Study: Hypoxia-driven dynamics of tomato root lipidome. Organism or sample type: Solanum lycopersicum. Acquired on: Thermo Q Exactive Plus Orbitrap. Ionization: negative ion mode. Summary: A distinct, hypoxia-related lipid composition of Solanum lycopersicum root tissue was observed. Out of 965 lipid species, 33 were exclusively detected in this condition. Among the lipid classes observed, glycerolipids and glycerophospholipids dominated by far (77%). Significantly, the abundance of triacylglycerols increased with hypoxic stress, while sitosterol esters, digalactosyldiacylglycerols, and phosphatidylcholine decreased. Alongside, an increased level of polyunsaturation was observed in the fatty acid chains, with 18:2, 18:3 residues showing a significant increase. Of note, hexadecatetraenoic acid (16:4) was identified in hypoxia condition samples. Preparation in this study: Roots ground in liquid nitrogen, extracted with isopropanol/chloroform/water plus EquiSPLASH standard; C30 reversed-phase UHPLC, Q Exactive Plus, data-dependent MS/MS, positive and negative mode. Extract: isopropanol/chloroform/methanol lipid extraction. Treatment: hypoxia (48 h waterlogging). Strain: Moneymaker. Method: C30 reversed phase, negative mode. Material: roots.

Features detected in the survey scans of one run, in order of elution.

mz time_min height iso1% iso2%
144.916 10.03 9.8e4 - -
116.969 10.03 8.5e4 - -
590.446 10.03 7.7e4 - -
164.894 10.03 7.0e4 - -
158.969 10.05 1.3e5 - -
633.437 10.05 1.0e5 60 -
711.505 10.05 7.8e4 - -
332.827 10.05 7.2e4 - -
114.989 10.08 1.3e5 - -
477.395 10.11 2.8e5 39 -
638.441 10.13 2.6e5 45 -
597.189 10.13 1.3e5 40 -
708.462 10.16 2.0e5 - -
583.137 10.16 6.0e4 - -
551.199 10.16 5.5e4 42 -
113.988 10.19 4.8e5 - -
112.980 10.19 1.7e5 - -
407.169 10.19 7.0e4 - -
839.499 10.21 2.7e5 48 -
669.495 10.21 9.1e4 - -
697.490 10.24 3.9e5 52 12
709.465 10.24 7.8e4 - -
158.911 10.24 6.8e4 - -
817.488 10.27 2.6e5 40 -
159.065 10.27 1.1e5 - -
399.348 10.27 5.5e4 - -
691.435 10.29 3.8e5 - -
437.206 10.29 8.0e4 41 -
728.532 10.29 6.8e4 - -
109.066 10.32 1.2e5 - -
109.178 10.35 7.2e4 - -
692.438 10.37 1.4e5 - -
148.938 10.37 9.4e4 - -
184.889 10.40 9.4e4 - -
127.039 10.40 6.1e4 - -
219.878 10.43 1.9e5 - -
622.410 10.43 6.2e4 - -
621.438 10.45 5.4e5 42 -
136.890 10.45 3.1e5 - -
222.878 10.45 3.0e5 - -
220.877 10.45 2.1e5 - -
216.879 10.45 1.9e5 - -
157.900 10.45 1.8e5 - -
334.855 10.45 1.7e5 - -
221.878 10.45 1.6e5 - -
333.856 10.45 1.5e5 - -
806.498 10.45 1.5e5 49 -
218.878 10.45 1.2e5 - -
644.181 10.45 1.1e5 38 -
187.888 10.45 1.1e5 - -
188.887 10.45 8.9e4 - -
219.014 10.45 8.0e4 - -
186.887 10.45 6.7e4 - -
192.890 10.45 6.3e4 - -
114.933 10.48 6.5e5 - -
336.856 10.48 2.3e5 - -
224.880 10.48 1.5e5 - -
330.857 10.48 1.2e5 - -
335.856 10.48 1.2e5 - -
332.855 10.48 1.1e5 - -
338.858 10.48 9.5e4 - -
135.894 10.48 9.4e4 - -
189.888 10.48 5.9e4 - -
132.899 10.48 5.5e4 - -
817.488 10.51 1.5e5 - -
770.498 10.53 4.8e5 39 -
545.358 10.53 8.5e4 - -
118.931 10.56 1.4e5 - -
158.981 10.56 1.4e5 - -
574.451 10.56 1.2e5 - -
712.492 10.56 8.6e4 - -
100.925 10.59 5.8e5 - -
591.430 10.59 4.9e5 36 -
115.959 10.59 1.7e5 - -
158.892 10.59 5.6e4 - -
643.179 10.61 2.3e5 - -
810.530 10.61 1.8e5 52 -
597.189 10.61 1.4e5 52 -
629.127 10.61 1.0e5 - -
630.129 10.61 7.8e4 - -
595.399 10.61 6.2e4 - -
128.895 10.61 6.2e4 - -
401.327 10.61 5.5e4 - -
130.928 10.64 4.1e5 - -
101.940 10.64 1.9e5 - -
789.516 10.64 1.3e5 50 -
796.514 10.64 1.1e5 61 -
115.941 10.64 8.1e4 - -
592.398 10.64 5.7e4 - -
180.883 10.64 5.5e4 - -
583.137 10.67 8.0e4 43 -
256.906 10.69 3.4e5 - -
134.921 10.69 2.6e5 - -
148.938 10.69 1.0e5 - -
784.514 10.69 9.3e4 - -
201.858 10.72 4.0e5 - -
772.514 10.72 3.1e5 54 -
202.857 10.72 1.0e5 - -
711.506 10.72 7.2e4 - -
805.487 10.72 6.1e4 - -
